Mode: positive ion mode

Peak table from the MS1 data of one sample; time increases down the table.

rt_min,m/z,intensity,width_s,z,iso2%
5.34,507.104,2.4e1,5,-,-
5.36,110.016,1.7e1,17,-,-
5.36,157.994,9.1e0,5,-,-
5.37,191.140,2.8e1,4,-,-
5.37,802.211,7.1e0,3,-,-
5.40,157.998,1.9e1,5,-,-
5.41,171.992,1.3e1,6,-,-
5.42,209.070,8.2e0,4,-,-
5.46,158.004,1.9e1,4,-,-
5.47,115.962,1.5e1,5,-,-
5.47,102.010,8.1e0,4,-,-
5.48,112.014,2.3e1,6,-,-
5.48,660.177,1.8e1,5,-,-
5.48,509.131,9.1e0,5,-,-
5.49,681.187,8.1e0,6,-,-
5.50,156.966,1.2e1,4,-,-
5.50,100.506,1.7e1,11,-,-
5.52,331.082,4.7e1,5,-,-
5.53,145.930,1.6e1,19,-,-
5.54,754.241,6.1e1,4,-,-
5.54,157.998,2.3e1,6,-,-
5.55,114.969,1.5e1,5,-,-
5.56,761.205,1.5e1,3,-,-
5.56,112.952,1.1e1,6,-,-
5.57,154.982,1.1e1,5,-,-
5.58,715.188,1.3e1,5,-,-
5.58,433.243,9.1e0,3,-,-
5.58,666.183,7.1e0,4,-,-
5.59,836.279,1.3e1,5,-,-
5.59,145.925,9.5e0,3,-,-
5.60,130.965,6.8e1,68,-,-
5.60,158.003,1.7e1,5,-,-
5.62,149.025,8.1e0,9,-,-
5.64,208.941,1.1e1,6,-,-
5.65,112.013,2.6e1,9,-,-
5.66,186.953,4.3e1,21,-,-
5.67,112.953,1.8e1,4,-,-
5.68,158.000,2.2e1,4,-,-
5.68,110.015,1.8e1,9,-,-
5.68,115.962,1.7e1,8,-,-
5.70,567.164,5.4e1,3,-,-
5.71,100.505,1.3e1,6,-,-
5.72,128.950,6.8e1,89,-,-
5.72,111.981,2.7e1,4,-,-
5.73,772.218,1.6e1,4,-,-
5.75,126.955,7.1e0,5,-,-
5.76,771.199,3.4e1,5,-,-
5.76,112.956,1.3e1,5,-,-
5.78,413.027,2.9e1,4,-,-
5.80,467.042,1.1e1,6,-,-
5.82,140.987,9.1e0,7,-,-
5.82,671.174,7.1e0,4,-,-
5.83,169.975,1.4e1,5,-,-
5.83,719.204,9.1e0,5,-,-
5.83,236.169,7.1e0,3,-,-
5.84,754.238,1.2e1,3,-,-
5.85,130.961,5.0e1,5,-,-
5.85,759.199,2.2e1,5,-,-
5.87,159.965,1.4e1,11,-,-
5.88,110.014,1.5e1,19,-,-
5.88,171.995,1.0e1,3,-,-
5.89,121.027,1.9e1,3,-,-
5.89,157.997,1.5e1,7,-,-
5.89,100.508,1.3e1,11,-,-
5.90,141.957,4.5e1,6,-,-
5.90,139.037,3.8e1,4,-,-
5.90,171.141,8.1e0,6,-,-
5.91,831.230,1.5e1,4,-,-
5.92,159.961,1.3e1,6,-,-
5.94,111.981,2.7e1,3,-,-
5.94,186.954,4.5e1,19,-,-
5.94,801.184,8.1e0,4,-,-
5.94,1123.154,7.1e0,5,-,-
5.95,112.013,2.6e1,4,-,-
5.97,117.934,1.5e1,3,-,-
5.98,113.962,6.8e1,90,-,-
5.99,112.959,1.1e1,4,-,-
5.99,1023.319,8.9e0,5,-,-
6.00,112.955,1.1e1,5,-,-
6.00,141.954,3.8e1,5,-,-
6.00,114.967,8.1e0,6,-,-
6.01,115.963,2.0e1,8,-,-
6.02,258.877,7.1e0,3,-,-
6.05,699.174,4.6e1,5,-,-
6.07,659.183,4.5e1,4,-,-
6.07,111.981,2.3e1,6,-,-
6.08,111.516,1.0e1,2,-,-
6.08,126.965,8.1e0,4,-,-
6.11,112.952,1.4e1,5,-,-
6.11,258.885,9.1e0,4,-,-
6.11,112.014,2.7e1,8,-,-
6.14,112.957,1.9e1,7,-,-
6.14,114.968,1.3e1,14,-,-
6.14,630.134,8.1e0,5,-,-
6.16,186.954,4.5e1,6,-,-
6.16,111.979,2.6e1,9,-,-
6.16,241.882,8.1e0,5,-,-
6.16,156.961,1.3e1,3,-,-
6.16,102.010,8.1e0,5,-,-
6.18,115.961,1.9e1,13,-,-
